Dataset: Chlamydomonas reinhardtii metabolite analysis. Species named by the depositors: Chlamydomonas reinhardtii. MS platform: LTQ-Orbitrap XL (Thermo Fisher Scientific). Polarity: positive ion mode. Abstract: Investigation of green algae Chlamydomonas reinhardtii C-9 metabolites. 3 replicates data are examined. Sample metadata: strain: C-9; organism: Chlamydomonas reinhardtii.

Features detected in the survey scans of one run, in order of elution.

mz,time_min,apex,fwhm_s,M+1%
609.2978,34.47,3.8e4,40,-
1033.0148,34.47,3.4e4,19,-
252.2168,34.52,5.1e4,462,-
580.8009,34.57,4.9e4,43,-
688.3282,34.62,1.0e5,40,47
688.0772,34.62,8.6e4,43,39
1035.4135,34.62,5.3e4,28,-
1178.5956,34.62,4.8e4,22,-
1293.7627,34.62,3.9e4,25,-
247.6452,34.62,3.5e4,28,-
150.0760,34.62,3.5e4,28,-
235.1689,34.62,3.4e4,49,-
709.8357,34.62,3.3e4,16,-
185.1148,34.62,3.0e4,181,-
1033.4152,34.68,8.5e4,25,-
1147.5705,34.68,6.2e4,28,-
373.1995,34.68,4.2e4,22,-
201.0082,34.73,7.7e4,52,-
399.0005,34.73,6.7e4,183,-
490.2303,34.73,6.1e4,19,61
940.8784,34.73,6.0e4,35,-
368.1753,34.73,5.9e4,16,-
367.9244,34.73,5.5e4,28,-
1348.1136,34.73,4.5e4,25,-
1347.8279,34.73,3.5e4,19,-
1045.3110,34.78,1.7e5,18,-
1045.4223,34.78,1.3e5,25,-
199.0293,34.78,1.2e5,99,-
236.9385,34.78,1.2e5,43,-
1475.1596,34.78,1.2e5,16,113
419.4412,34.78,1.1e5,28,-
941.1812,34.78,1.0e5,18,-
1148.4612,34.78,9.3e4,31,-
178.0354,34.78,9.3e4,1015,-
215.6478,34.78,9.1e4,34,-
1045.2001,34.78,8.9e4,22,245
1033.6153,34.78,8.5e4,18,-
173.0784,34.78,8.4e4,204,-
688.5788,34.78,7.5e4,40,45
578.3108,34.78,7.0e4,49,-
428.2089,34.78,6.8e4,22,77
1178.4723,34.78,4.5e4,15,106
156.9659,34.78,4.5e4,58,-
1047.8647,34.78,4.3e4,19,-
184.9609,34.78,4.1e4,158,-
1296.6381,34.78,3.2e4,19,-
1176.4754,34.84,1.8e5,18,-
1343.5401,34.84,1.5e5,22,87
1290.8906,34.84,1.4e5,31,-
1045.7567,34.84,1.2e5,25,-
1290.7656,34.84,6.1e4,18,-
1347.3957,34.84,5.1e4,15,66
1150.4584,34.84,5.0e4,34,-
1178.7231,34.84,4.7e4,18,-
154.9902,34.84,3.3e4,58,-
1567.7975,34.88,1.8e5,18,-
1568.1314,34.88,1.8e5,15,-
1148.2382,34.88,1.2e5,34,-
1175.7238,34.88,1.1e5,22,210
1568.4653,34.88,1.1e5,18,-
185.0233,34.88,1.1e5,12,-
1721.8536,34.88,1.0e5,15,-
176.0133,34.88,9.6e4,64,-
1721.0189,34.88,8.9e4,22,116
1567.2962,34.88,8.6e4,25,249
209.9459,34.88,7.9e4,22,-
1881.1539,34.88,7.3e4,25,-
1045.9787,34.88,6.8e4,18,-
158.9637,34.88,6.5e4,18,-
524.6167,34.88,6.1e4,12,-
710.0863,34.88,5.4e4,18,-
163.0457,34.88,5.0e4,18,-
1298.0074,34.88,5.0e4,15,-
226.9514,34.88,5.0e4,18,-
1294.0117,34.88,4.5e4,25,-
581.0513,34.88,4.4e4,34,-
606.9199,34.88,3.9e4,140,-
178.0090,34.88,3.5e4,204,-
187.9595,34.88,3.4e4,46,-
1147.7930,34.93,1.9e5,18,-
1045.6453,34.93,1.5e5,22,-
1147.9044,34.93,1.5e5,34,-
1148.1265,34.93,1.4e5,15,-
1175.8489,34.93,1.4e5,22,-
1476.3058,34.93,1.2e5,22,-
1721.3531,34.93,1.1e5,12,-
1147.6811,34.93,1.0e5,28,215
1033.1144,34.93,9.5e4,28,-
941.0808,34.93,9.3e4,15,-
939.3763,34.93,8.4e4,23,-
1298.1315,34.93,7.8e4,18,-
940.9809,34.93,7.4e4,24,-
1033.0142,34.93,5.9e4,12,-
1175.5977,34.93,5.5e4,24,-
941.2815,34.93,5.1e4,28,-
1179.3475,34.93,5.1e4,15,-
319.9545,34.93,4.5e4,64,-
941.3794,34.98,5.5e4,19,-
235.1872,35.03,9.3e4,16,-
831.3352,35.03,6.7e4,34,-
